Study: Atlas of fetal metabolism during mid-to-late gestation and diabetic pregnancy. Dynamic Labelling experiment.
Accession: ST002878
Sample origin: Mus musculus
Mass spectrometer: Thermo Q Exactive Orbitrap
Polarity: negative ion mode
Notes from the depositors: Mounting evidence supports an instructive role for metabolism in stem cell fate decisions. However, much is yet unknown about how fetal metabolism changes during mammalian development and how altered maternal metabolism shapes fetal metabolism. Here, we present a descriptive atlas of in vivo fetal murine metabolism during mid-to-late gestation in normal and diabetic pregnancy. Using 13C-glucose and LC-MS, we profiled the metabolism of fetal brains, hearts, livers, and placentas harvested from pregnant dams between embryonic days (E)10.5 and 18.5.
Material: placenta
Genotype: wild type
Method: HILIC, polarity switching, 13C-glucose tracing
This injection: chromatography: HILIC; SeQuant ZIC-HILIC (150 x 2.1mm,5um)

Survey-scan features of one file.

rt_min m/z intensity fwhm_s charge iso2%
8.80 141.018 6.7e4 20 - -
8.80 219.047 6.7e4 13 - -
8.80 159.028 5.7e4 13 - -
8.80 177.039 5.6e4 13 - -
8.80 234.912 5.2e4 27 - -
8.80 444.089 4.6e4 17 - -
8.80 221.011 4.3e4 17 - -
8.80 342.977 4.2e4 13 - -
8.80 320.074 3.9e4 13 - -
8.80 348.954 3.8e4 27 - -
8.80 252.923 3.6e4 58 - -
8.80 263.076 3.5e4 27 - -
8.80 302.985 3.3e4 17 - -
8.80 97.028 3.3e4 34 - -
8.80 145.050 2.7e4 107 - -
8.80 644.177 2.7e4 24 - -
8.80 360.969 2.6e4 17 - -
8.80 360.008 2.5e4 24 - -
8.80 122.033 1.8e4 51 - -
8.80 173.081 1.2e4 38 - -
8.80 199.096 1.1e4 59 - -
8.86 168.989 1.9e5 20 - -
8.86 289.114 1.6e5 20 - -
8.86 425.128 1.3e5 24 1 -
8.86 221.065 1.1e5 27 - -
8.86 75.007 1.1e5 37 - -
8.86 152.985 8.6e4 17 - -
8.86 157.010 7.9e4 20 - -
8.86 443.139 6.7e4 27 1 -
8.86 217.028 6.7e4 14 - -
8.86 143.033 6.5e4 30 - -
8.86 281.087 5.9e4 24 - -
8.86 282.027 5.6e4 24 - -
8.86 426.063 5.5e4 17 - -
8.86 171.999 5.0e4 31 - -
8.86 605.191 4.5e4 55 - -
8.86 271.103 3.3e4 17 - -
8.86 256.990 2.8e4 20 - -
8.86 174.039 2.4e4 38 - -
8.86 119.033 2.3e4 37 - -
8.86 205.051 2.2e4 13 - -
8.86 83.012 2.1e4 48 - -
8.86 270.028 1.9e4 20 - -
8.86 187.096 1.7e4 857 - -
8.86 525.141 1.5e4 14 - -
8.86 185.117 1.5e4 48 - -
8.91 111.018 1.9e5 21 - -
8.91 405.099 1.5e5 27 1 -
8.91 522.039 1.3e5 21 1 -
8.91 319.042 1.3e5 31 - -
8.91 285.029 1.2e5 21 - -
8.91 453.018 1.1e5 21 1 -
8.91 283.524 1.0e5 21 2 -
8.91 609.008 8.0e4 21 - -
8.91 685.004 7.2e4 21 - -
8.91 706.985 6.9e4 21 1 -
8.91 590.037 6.9e4 21 1 -
8.91 593.047 5.9e4 21 - -
8.91 539.136 3.8e4 17 - -
8.91 603.001 2.9e4 17 - -
8.91 728.967 2.9e4 13 - -
8.91 313.033 2.6e4 31 - -
8.91 525.048 2.2e4 17 - -
8.91 284.528 2.2e4 13 - -
8.91 459.039 2.1e4 13 - -
8.91 456.029 1.9e4 13 - -
8.91 321.048 1.8e4 14 - -
8.91 145.122 1.6e4 27 - -
8.97 175.034 1.7e5 24 1 -
8.97 535.034 1.2e5 27 1 -
8.97 242.014 9.1e4 23 - -
8.97 402.079 6.5e4 21 - -
8.97 262.993 5.7e4 20 - -
8.97 630.990 3.0e4 17 - -
8.97 386.014 3.0e4 13 - -
8.97 528.059 2.4e4 13 - -
8.97 480.998 2.0e4 14 - -
8.97 166.060 1.8e4 64 - -
8.97 491.024 1.7e4 14 - -
8.97 94.982 1.5e4 69 - -
9.03 447.060 1.7e5 17 1 -
9.03 258.991 1.3e5 17 - -
9.03 203.102 1.1e5 18 - -
9.03 224.914 1.0e5 69 - -
9.03 304.060 7.8e4 21 - -
9.03 469.042 5.7e4 18 - -
9.03 772.216 3.5e4 18 - -
9.03 240.888 3.4e4 85 - -
9.03 300.883 3.1e4 72 - -
9.03 387.106 2.6e4 17 - -
9.03 247.031 2.6e4 14 - -
9.03 280.881 2.2e4 45 - -
9.03 589.001 2.1e4 14 - -
9.03 267.957 1.9e4 45 - -
9.03 463.034 1.9e4 14 - -
9.03 244.021 1.9e4 13 - -
9.03 269.211 1.2e4 45 - -
9.08 384.031 1.8e5 21 - -
9.08 536.066 1.5e5 21 1 -
9.08 180.520 7.0e4 21 - -
9.08 282.083 5.9e4 21 - -
9.08 406.013 5.5e4 21 - -
9.08 482.007 3.5e4 14 - -
9.08 364.080 3.0e4 18 - -
9.08 503.989 2.6e4 14 - -
9.08 200.985 2.4e4 14 - -
9.08 267.530 2.2e4 14 - -
9.08 210.930 2.0e4 21 - -
9.08 132.866 1.5e4 27 - -
9.08 137.023 1.1e4 35 - -
9.08 155.106 1.1e4 21 - -
9.14 281.003 6.6e4 21 - -
9.14 175.023 6.5e4 21 - -
9.14 208.933 4.6e4 31 - -
9.14 212.953 4.0e4 17 - -
9.14 150.040 3.3e4 14 - -
9.14 263.041 2.8e4 34 - -
9.14 600.126 2.4e4 14 - -
9.14 168.980 2.2e4 21 - -
9.14 427.994 2.0e4 14 - -
9.14 286.911 1.8e4 38 - -
9.14 259.010 1.5e4 17 - -
9.20 199.000 1.0e5 21 1 -
9.20 198.935 3.5e4 62 - -
9.20 525.971 1.5e4 14 - -
9.20 547.953 1.3e4 17 - -
9.20 461.158 1.0e4 28 - -
9.26 209.029 1.6e5 31 - -
9.26 298.023 5.9e4 17 - -
9.26 226.038 4.5e4 13 - -
9.26 336.998 3.5e4 17 - -
9.26 383.999 3.4e4 14 - -
9.26 160.960 3.3e4 44 - -
9.26 506.017 2.7e4 13 - -
9.26 73.913 2.6e4 24 - -
9.26 522.951 2.3e4 13 - -
9.26 149.985 2.0e4 21 - -
9.26 373.098 2.0e4 14 - -
9.26 564.060 1.8e4 13 - -
9.26 140.985 1.6e4 21 - -
9.26 291.199 1.1e4 28 - -
9.32 323.027 1.7e5 21 1 -
9.32 424.975 1.4e5 21 - -
9.32 625.945 7.8e4 21 - -
9.32 571.932 6.9e4 17 - -
9.32 647.926 6.7e4 21 - -
9.32 349.053 6.5e4 21 - -
9.32 307.150 6.3e4 21 - -
9.32 669.908 5.7e4 21 - -
9.32 543.942 4.8e4 17 - -
9.32 446.957 4.7e4 17 - -
9.32 211.000 4.7e4 20 - -
9.32 158.923 4.6e4 21 - -
9.32 359.987 4.1e4 17 - -
9.32 118.997 3.8e4 31 - -
9.32 565.924 3.1e4 17 - -
9.32 392.075 2.9e4 17 - -
9.32 187.107 2.8e4 13 - -
9.32 691.890 2.2e4 13 - -
9.32 149.008 2.1e4 48 - -
9.32 313.170 1.9e4 13 - -
9.32 408.010 1.5e4 13 - -
9.32 511.002 1.4e4 13 - -
9.32 587.905 1.3e4 13 - -
9.32 606.195 1.2e4 20 - -
9.32 357.105 1.1e4 14 - -
9.32 285.022 1.0e4 17 - -
9.37 190.034 1.9e5 21 - -
9.37 317.098 1.8e5 14 1 -
9.37 308.977 6.0e4 20 - -
9.37 261.072 4.0e4 13 - -
9.37 243.061 3.3e4 13 - -
9.37 593.913 3.2e4 17 - -
9.37 271.999 2.9e4 17 - -
9.37 468.938 2.5e4 17 - -
9.37 347.058 1.3e4 13 - -
9.37 123.018 1.2e4 24 - -
9.37 166.956 1.1e4 21 - -
9.43 288.083 4.0e4 21 - -
9.43 587.180 3.7e4 24 - -
9.43 763.186 3.6e4 34 - -
9.43 145.050 3.2e4 51 - -
9.43 991.687 3.0e4 21 - -
9.43 826.071 2.2e4 14 3 -
9.43 785.170 1.8e4 17 - -
9.43 131.035 1.8e4 49 - -
9.43 671.231 1.7e4 17 - -
9.43 196.927 1.6e4 59 - -
9.43 443.138 1.3e4 14 - -
9.43 74.025 1.3e4 13 - -
9.43 146.071 1.2e4 21 - -
9.43 156.950 1.1e4 24 - -
9.49 687.194 1.0e5 25 1 -
9.49 204.912 7.5e4 55 - -
9.49 73.914 6.0e4 21 - -
9.49 113.023 5.6e4 28 - -
9.49 206.948 4.8e4 49 - -
9.49 567.151 4.4e4 25 1 -
9.49 264.907 4.1e4 52 - -
9.49 545.170 3.9e4 28 1 -
9.49 216.933 3.4e4 14 - -
9.49 110.968 3.1e4 17 - -
9.49 991.887 2.7e4 21 - -
9.49 589.133 2.7e4 17 - -
9.49 991.487 2.6e4 17 - -
9.49 150.961 2.5e4 17 - -
9.49 826.239 2.5e4 21 - -
9.49 991.286 2.1e4 24 - -
9.49 237.931 2.0e4 31 - -
9.49 268.923 1.9e4 35 - -
9.49 221.065 1.9e4 17 - -
9.49 238.928 1.7e4 42 - -
9.49 709.175 1.5e4 17 - -
9.49 134.972 1.4e4 45 - -
9.49 807.152 1.3e4 14 - -
9.49 416.840 1.2e4 28 - -
9.54 228.930 1.7e5 45 - -
9.54 162.959 1.2e5 45 - -
9.54 309.505 1.2e5 18 2 -
9.54 188.938 1.1e5 49 - -
9.54 274.140 9.7e4 18 - -
9.54 232.923 7.5e4 45 - -
9.54 244.905 5.4e4 49 - -
9.54 294.902 5.1e4 42 - -
9.54 338.065 4.7e4 21 - -
9.54 334.895 4.6e4 25 - -
9.54 310.876 3.7e4 42 - -
9.54 173.956 3.7e4 18 - -
9.54 620.017 3.5e4 14 - -
9.54 304.900 3.4e4 45 - -
9.54 155.945 2.9e4 21 - -
9.54 277.923 2.7e4 35 - -
9.54 174.953 2.4e4 21 - -
9.54 764.046 2.3e4 14 - -
9.54 400.866 2.2e4 31 - -
9.54 184.966 2.1e4 65 - -
9.54 312.913 2.1e4 31 - -
9.54 370.871 2.0e4 38 - -
9.54 350.868 2.0e4 35 - -
9.54 171.959 2.0e4 45 - -
9.54 156.943 1.9e4 14 - -
9.54 868.290 1.9e4 37 - -
9.54 307.994 1.8e4 49 - -
9.54 304.077 1.6e4 14 - -
9.54 144.974 1.4e4 21 - -
9.54 199.060 1.3e4 52 - -
9.54 220.935 1.2e4 31 - -
9.54 168.057 1.0e4 31 - -
9.60 228.948 4.2e4 21 - -
9.60 423.991 3.8e4 14 - -
9.60 767.242 2.4e4 37 - -
9.60 166.045 1.2e4 49 - -
9.60 117.927 1.1e4 31 - -
9.67 206.966 9.1e4 21 - -
9.67 209.975 4.2e4 21 - -
9.67 322.043 3.9e4 17 - -
9.67 337.043 3.8e4 17 - -
9.67 614.238 3.3e4 14 - -
9.72 210.971 1.6e5 24 - -
9.72 270.938 9.9e4 14 - -
9.72 236.022 9.8e4 17 - -
9.72 204.997 8.7e4 20 - -
9.72 96.963 8.3e4 13 - -
9.72 105.018 7.0e4 24 - -
9.72 287.952 6.4e4 21 - -
9.72 313.003 6.1e4 27 - -
9.72 138.986 5.3e4 24 - -
9.72 366.925 4.9e4 10 - -
9.72 304.934 2.9e4 16 - -
9.72 289.948 2.3e4 17 - -
9.72 192.960 2.2e4 17 - -
9.72 390.980 2.2e4 20 - -
9.78 285.072 1.8e5 17 1 -
9.78 351.055 1.6e5 16 1 -
9.78 288.958 1.3e5 16 - -
9.78 162.956 7.4e4 20 - -
9.78 366.935 7.0e4 16 - -
9.78 665.065 5.8e4 20 - -
9.78 229.950 5.8e4 13 - -
9.78 332.029 5.2e4 16 - -
9.78 116.981 4.3e4 20 - -
9.78 262.962 4.1e4 17 - -
9.78 478.085 3.9e4 17 - -
9.78 873.025 3.7e4 13 - -
9.78 297.081 3.5e4 13 - -
9.78 96.963 3.1e4 17 - -
9.78 131.035 2.8e4 34 - -
9.78 791.067 2.7e4 13 - -
9.78 244.951 2.4e4 20 - -
9.78 196.893 1.7e4 17 - -
9.83 338.047 1.9e5 16 - -
9.83 677.087 1.7e5 13 1 -
9.83 306.075 1.4e5 16 1 -
9.83 775.056 1.2e5 20 1 -
9.83 649.097 1.1e5 13 - -
9.83 667.061 1.1e5 17 1 46
9.83 138.969 9.6e4 16 - -
9.83 296.062 9.5e4 13 - -
9.83 246.061 8.1e4 16 - -
9.83 275.087 7.4e4 13 - -
9.83 291.082 6.4e4 17 - -
9.83 140.070 5.4e4 88 - -
9.83 671.079 4.9e4 13 - -
9.83 254.077 4.9e4 13 - -
9.83 152.787 4.8e4 13 - -
9.83 797.038 4.8e4 20 1 -
9.83 318.093 4.8e4 13 - -
9.83 158.081 4.6e4 16 - -
9.83 693.062 4.0e4 13 - -
9.83 819.019 3.8e4 20 - -
9.83 143.044 3.4e4 13 - -
9.83 699.070 3.4e4 17 - -
9.83 769.048 3.3e4 13 - -
9.83 326.041 3.2e4 20 - -
9.83 228.050 3.1e4 16 - -
9.83 152.533 3.1e4 13 - -
9.83 610.054 3.1e4 16 - -
9.83 300.038 2.4e4 13 - -
9.83 398.014 2.1e4 17 - -
9.83 192.021 2.0e4 24 - -
9.83 813.012 1.8e4 13 - -
9.83 250.144 1.8e4 347 - -
9.83 168.029 1.8e4 13 - -
9.83 791.029 1.6e4 13 - -
9.83 315.040 1.5e4 17 - -
9.83 144.109 1.5e4 693 - -
9.83 184.060 1.3e4 79 - -
9.83 224.082 1.1e4 510 - -
9.83 174.039 1.0e4 37 - -
9.88 319.565 1.5e5 16 2 -
9.88 96.962 7.4e4 17 - -
9.88 851.041 7.2e4 13 - -
9.88 96.955 6.4e4 20 - -
9.88 925.231 5.3e4 20 1 -
9.88 333.027 3.6e4 17 - -
9.88 276.557 2.7e4 13 - -
9.88 849.245 2.7e4 23 - -
9.88 476.069 2.6e4 17 - -
9.88 96.953 2.6e4 16 - -
9.88 747.066 2.4e4 13 - -
9.88 122.034 2.3e4 51 - -
9.88 91.920 2.1e4 20 - -
9.88 136.951 2.0e4 20 - -
9.88 215.055 2.0e4 78 - -
9.88 380.013 1.9e4 13 - -
9.88 239.058 1.9e4 118 - -
9.88 114.957 1.6e4 132 - -
9.88 343.064 1.6e4 79 - -
9.88 183.101 1.5e4 40 - -
9.88 144.065 1.3e4 23 - -
9.88 269.247 1.3e4 657 - -
9.88 136.039 1.1e4 37 - -
9.94 194.935 1.8e5 20 - -
9.94 98.963 1.4e5 23 - -
9.94 336.857 1.4e5 10 - -
9.94 260.872 1.4e5 13 - -
9.94 97.958 1.4e5 20 - -
9.94 238.890 1.2e5 20 - -
9.94 96.962 1.1e5 17 - -
9.94 218.904 9.8e4 10 - -
9.94 358.839 7.1e4 17 - -
9.94 134.914 7.0e4 23 - -
9.94 232.882 6.8e4 20 - -
9.94 348.901 6.4e4 13 - -
9.94 395.086 6.0e4 17 - -
9.94 175.935 5.7e4 17 - -
9.94 308.047 5.7e4 23 - -
9.94 176.932 5.4e4 37 - -
9.94 270.924 4.4e4 20 - -
9.94 300.864 4.1e4 20 - -
9.94 120.936 4.1e4 20 - -
9.94 325.518 3.9e4 17 - -
9.94 240.879 3.9e4 13 - -
9.94 273.037 3.6e4 20 - -
9.94 218.943 3.4e4 20 - -
9.94 336.867 3.0e4 23 - -
9.94 254.990 2.8e4 17 - -
9.94 276.846 2.8e4 17 - -
9.94 652.043 2.8e4 13 - -
9.94 286.003 2.7e4 20 - -
9.94 139.038 2.0e4 13 - -
9.94 465.980 2.0e4 13 - -
9.94 662.120 1.9e4 13 - -
9.94 136.990 1.8e4 99 - -
9.94 576.103 1.4e4 13 - -
10.00 224.905 1.7e5 30 - -
10.00 139.005 1.4e5 109 - -
10.00 247.056 1.4e5 10 - -
10.00 229.045 1.0e5 13 - -
10.00 264.898 6.8e4 17 - -
10.00 205.034 5.7e4 17 - -
10.00 243.061 5.1e4 13 - -
10.00 238.899 4.9e4 30 - -
10.00 175.997 4.0e4 13 - -
10.00 330.869 3.2e4 30 - -
10.00 166.973 3.0e4 47 - -
10.00 307.984 2.4e4 23 - -
10.00 199.006 1.7e4 96 - -
10.05 173.128 2.2e4 13 - -
10.11 929.295 2.9e4 38 1 -
